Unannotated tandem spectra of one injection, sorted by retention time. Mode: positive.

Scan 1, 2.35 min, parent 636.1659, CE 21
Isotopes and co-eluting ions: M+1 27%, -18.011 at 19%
203.085 : 100 | 290.356 : 19 | 312.998 : 17 | 78.945 : 17 | 90.970 : 16 | 113.015 : 16 | 445.923 : 16 | 216.876 : 15 | 363.894 : 15 | 72.879 : 15

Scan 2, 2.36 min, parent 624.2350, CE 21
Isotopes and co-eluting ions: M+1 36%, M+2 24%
624.237 : 100 | 221.084 : 58 | 440.401 : 35 | 86.036 : 34 | 264.236 : 33 | 220.902 : 33 | 246.728 : 29 | 110.122 : 29

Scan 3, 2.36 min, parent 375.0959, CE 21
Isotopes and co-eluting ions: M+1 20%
291.002 : 100 | 375.096 : 56 | 276.986 : 40 | 309.012 : 10 | 272.992 : 5 | 294.997 : 4 | 258.975 : 4 | 323.028 : 3

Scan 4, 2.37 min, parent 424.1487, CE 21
410.933 : 100 | 308.762 : 67 | 80.948 : 59 | 51.919 : 34 | 305.086 : 33 | 366.720 : 33

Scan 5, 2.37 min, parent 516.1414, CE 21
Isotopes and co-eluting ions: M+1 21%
102.128 : 100 | 86.914 : 94 | 332.958 : 91 | 173.097 : 89 | 232.867 : 88 | 467.811 : 84 | 275.104 : 83 | 183.982 : 83 | 62.901 : 82 | 182.932 : 81

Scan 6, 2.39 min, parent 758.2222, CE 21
758.221 : 100 | 299.062 : 33 | 429.089 : 13 | 281.051 : 13 | 355.071 : 12 | 503.107 : 12 | 359.028 : 12 | 415.037 : 11 | 149.045 : 9 | 239.095 : 8 | 341.018 : 7 | 225.043 : 7 | 221.084 : 5 | 167.056 : 3 | 226.747 : 3 | 628.031 : 3 | 257.764 : 3 | 417.764 : 2 | 183.158 : 2 | 152.175 : 2

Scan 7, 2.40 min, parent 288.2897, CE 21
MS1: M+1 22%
288.290 : 100 | 71.070 : 2 | 199.141 : 1 | 138.128 : 1 | 190.834 : 1 | 83.023 : 1 | 62.017 : 1

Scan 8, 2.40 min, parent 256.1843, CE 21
256.184 : 100 | 194.009 : 14 | 80.948 : 7 | 88.076 : 2 | 198.862 : 2

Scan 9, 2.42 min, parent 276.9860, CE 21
276.987 : 100 | 262.970 : 40 | 235.169 : 25 | 221.117 : 16 | 246.976 : 14 | 149.023 : 10 | 203.070 : 10 | 103.978 : 9 | 161.938 : 8 | 79.902 : 8 | 108.933 : 8

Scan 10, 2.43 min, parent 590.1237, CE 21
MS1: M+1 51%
424.954 : 100 | 230.234 : 89 | 457.238 : 79 | 66.096 : 79 | 248.243 : 76 | 258.739 : 76

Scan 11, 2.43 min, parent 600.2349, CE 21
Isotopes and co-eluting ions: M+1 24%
117.091 : 100 | 193.787 : 76 | 449.421 : 64 | 324.222 : 61 | 166.860 : 61 | 211.892 : 58 | 176.009 : 57

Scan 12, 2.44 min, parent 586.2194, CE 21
87.044 : 100 | 512.950 : 36 | 140.939 : 30 | 164.113 : 29 | 208.191 : 29 | 195.797 : 28

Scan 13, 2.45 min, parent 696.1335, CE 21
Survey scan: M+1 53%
498.934 : 100 | 198.089 : 61 | 155.898 : 51 | 469.389 : 48

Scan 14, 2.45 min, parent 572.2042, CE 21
487.964 : 100 | 346.324 : 99 | 77.913 : 99 | 427.389 : 93 | 168.060 : 90 | 444.854 : 90 | 304.062 : 82

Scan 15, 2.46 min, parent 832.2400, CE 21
832.241 : 100 | 355.070 : 45 | 203.085 : 31 | 299.062 : 16 | 429.090 : 11 | 281.051 : 10 | 221.085 : 9 | 359.029 : 9 | 239.096 : 9 | 804.714 : 6 | 149.045 : 6 | 190.963 : 6 | 165.988 : 6 | 722.945 : 6 | 417.743 : 6 | 93.872 : 5 | 376.841 : 5 | 104.029 : 5 | 497.485 : 5 | 435.112 : 5

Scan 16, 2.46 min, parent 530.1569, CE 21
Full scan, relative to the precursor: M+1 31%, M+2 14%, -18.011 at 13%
498.935 : 100 | 128.156 : 73 | 470.742 : 70 | 217.971 : 69 | 398.033 : 68 | 144.832 : 68 | 143.998 : 67 | 64.977 : 65 | 403.237 : 65

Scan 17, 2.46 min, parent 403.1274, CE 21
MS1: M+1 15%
276.986 : 100 | 403.129 : 41 | 262.971 : 13

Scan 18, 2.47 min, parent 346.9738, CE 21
291.002 : 100 | 305.017 : 94 | 203.086 : 17 | 346.974 : 16 | 260.991 : 11 | 272.992 : 9 | 275.007 : 9 | 276.987 : 6 | 309.013 : 6 | 323.027 : 5 | 287.005 : 4 | 166.062 : 3 | 94.026 : 3

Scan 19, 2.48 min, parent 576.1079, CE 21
103.041 : 100 | 290.928 : 93 | 154.203 : 90 | 376.155 : 88 | 367.061 : 85 | 404.146 : 84 | 422.186 : 82 | 126.890 : 80 | 412.734 : 79 | 249.152 : 77 | 72.880 : 75 | 330.953 : 71

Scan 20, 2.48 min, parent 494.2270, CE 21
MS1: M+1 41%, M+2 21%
92.023 : 100 | 342.249 : 91 | 348.376 : 87 | 318.188 : 82 | 160.155 : 80

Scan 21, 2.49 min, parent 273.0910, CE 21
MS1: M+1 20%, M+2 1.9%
273.091 : 100 | 273.186 : 1 | 273.259 : 1

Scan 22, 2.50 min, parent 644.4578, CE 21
644.457 : 100 | 87.044 : 57 | 427.862 : 29 | 70.998 : 25 | 84.947 : 24 | 136.949 : 24 | 474.403 : 22 | 458.525 : 21

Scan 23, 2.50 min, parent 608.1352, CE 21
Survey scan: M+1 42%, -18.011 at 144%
320.783 : 100 | 256.256 : 94 | 427.406 : 87 | 355.840 : 87 | 501.075 : 82 | 433.221 : 80 | 80.948 : 79 | 330.669 : 78

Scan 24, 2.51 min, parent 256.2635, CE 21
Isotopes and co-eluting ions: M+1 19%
256.263 : 100 | 194.009 : 3 | 203.086 : 3 | 80.948 : 2 | 88.075 : 1

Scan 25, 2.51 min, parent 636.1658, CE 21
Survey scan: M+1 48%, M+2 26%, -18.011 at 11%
203.085 : 100 | 438.967 : 30 | 452.979 : 25 | 517.787 : 25 | 69.997 : 20 | 253.209 : 20 | 488.198 : 19 | 144.855 : 19 | 125.118 : 19 | 375.276 : 19 | 451.284 : 19 | 424.950 : 18

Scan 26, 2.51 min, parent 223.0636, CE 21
223.064 : 100 | 207.033 : 7 | 149.023 : 4 | 209.012 : 2 | 164.921 : 2 | 90.011 : 2 | 179.929 : 2

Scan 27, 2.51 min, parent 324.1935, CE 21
203.085 : 100 | 153.829 : 19 | 114.928 : 18 | 113.879 : 18 | 64.002 : 15

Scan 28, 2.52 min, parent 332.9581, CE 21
305.017 : 100 | 275.007 : 85 | 332.958 : 48 | 291.003 : 47 | 276.986 : 30 | 303.040 : 14 | 62.087 : 14 | 97.127 : 12 | 104.097 : 12 | 178.130 : 11

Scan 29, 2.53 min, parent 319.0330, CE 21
305.017 : 100 | 319.033 : 89 | 275.007 : 46 | 156.033 : 8 | 54.008 : 7 | 208.240 : 7 | 55.891 : 7 | 176.923 : 7 | 60.006 : 7

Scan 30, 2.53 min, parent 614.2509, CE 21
203.086 : 100 | 513.141 : 21 | 376.868 : 19 | 110.074 : 18 | 143.913 : 18 | 201.863 : 17 | 159.018 : 17

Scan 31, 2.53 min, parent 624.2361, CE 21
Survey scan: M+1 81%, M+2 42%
624.236 : 100 | 239.094 : 56 | 369.121 : 46 | 288.771 : 46 | 464.111 : 41 | 186.004 : 41 | 431.722 : 40 | 388.833 : 39 | 299.063 : 39 | 90.037 : 38 | 275.692 : 37 | 67.061 : 37

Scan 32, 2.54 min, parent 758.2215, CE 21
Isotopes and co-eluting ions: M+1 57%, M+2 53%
758.221 : 100 | 299.062 : 29 | 359.029 : 17 | 281.051 : 14 | 415.037 : 13 | 503.107 : 12 | 429.089 : 12 | 355.070 : 11 | 149.045 : 8 | 221.085 : 7 | 239.095 : 6 | 225.043 : 5 | 341.019 : 4 | 167.056 : 4 | 111.992 : 3 | 244.239 : 3 | 83.114 : 3 | 187.795 : 3 | 344.978 : 3

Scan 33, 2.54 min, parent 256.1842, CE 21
256.184 : 100 | 194.009 : 12 | 80.948 : 6 | 88.076 : 2

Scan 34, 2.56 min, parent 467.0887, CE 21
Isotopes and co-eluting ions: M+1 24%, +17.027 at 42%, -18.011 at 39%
393.015 : 100 | 203.086 : 51 | 411.026 : 42 | 379.001 : 34 | 346.974 : 18 | 93.918 : 8 | 344.133 : 8 | 444.743 : 8 | 138.032 : 8

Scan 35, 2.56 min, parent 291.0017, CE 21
291.002 : 100 | 276.986 : 57 | 203.086 : 39 | 221.154 : 18 | 80.948 : 12 | 246.976 : 10 | 260.993 : 10 | 56.001 : 8 | 71.001 : 7

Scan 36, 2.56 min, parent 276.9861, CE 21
276.986 : 100 | 262.970 : 42 | 235.169 : 40 | 221.118 : 17 | 177.128 : 15 | 271.180 : 14 | 187.917 : 14 | 122.050 : 13 | 139.831 : 13 | 107.003 : 12 | 151.096 : 12

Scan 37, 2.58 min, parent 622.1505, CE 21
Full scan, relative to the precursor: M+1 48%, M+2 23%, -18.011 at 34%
499.026 : 100 | 485.010 : 47 | 264.144 : 37 | 306.344 : 32 | 391.418 : 29 | 404.788 : 29

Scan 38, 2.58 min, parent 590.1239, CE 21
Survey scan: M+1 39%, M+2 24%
387.739 : 100 | 215.115 : 80 | 386.448 : 78 | 110.930 : 70 | 401.246 : 66

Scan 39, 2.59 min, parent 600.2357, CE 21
498.938 : 100 | 265.855 : 90 | 471.058 : 84 | 121.053 : 82 | 226.871 : 80 | 329.278 : 75

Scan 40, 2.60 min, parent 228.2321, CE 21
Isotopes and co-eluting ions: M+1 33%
228.232 : 100 | 203.085 : 42 | 216.041 : 10 | 193.160 : 9 | 175.148 : 7 | 215.041 : 6 | 147.988 : 6 | 69.030 : 6 | 58.961 : 6 | 60.053 : 6 | 81.966 : 6 | 96.053 : 6 | 57.005 : 6 | 150.095 : 5

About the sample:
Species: Homo sapiens; human cytomegalovirus
Acquired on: Thermo Orbitrap Exploris 240
Sample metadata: strain: primary human foreskin fibroblasts (HFF); material: cultured primary fibroblast cells; method: positive mode, reversed phase C18; dose: 100 ug/mL; treatment: HCMV infection with phosphonoacetic acid; time: 72 hours post infection
Title: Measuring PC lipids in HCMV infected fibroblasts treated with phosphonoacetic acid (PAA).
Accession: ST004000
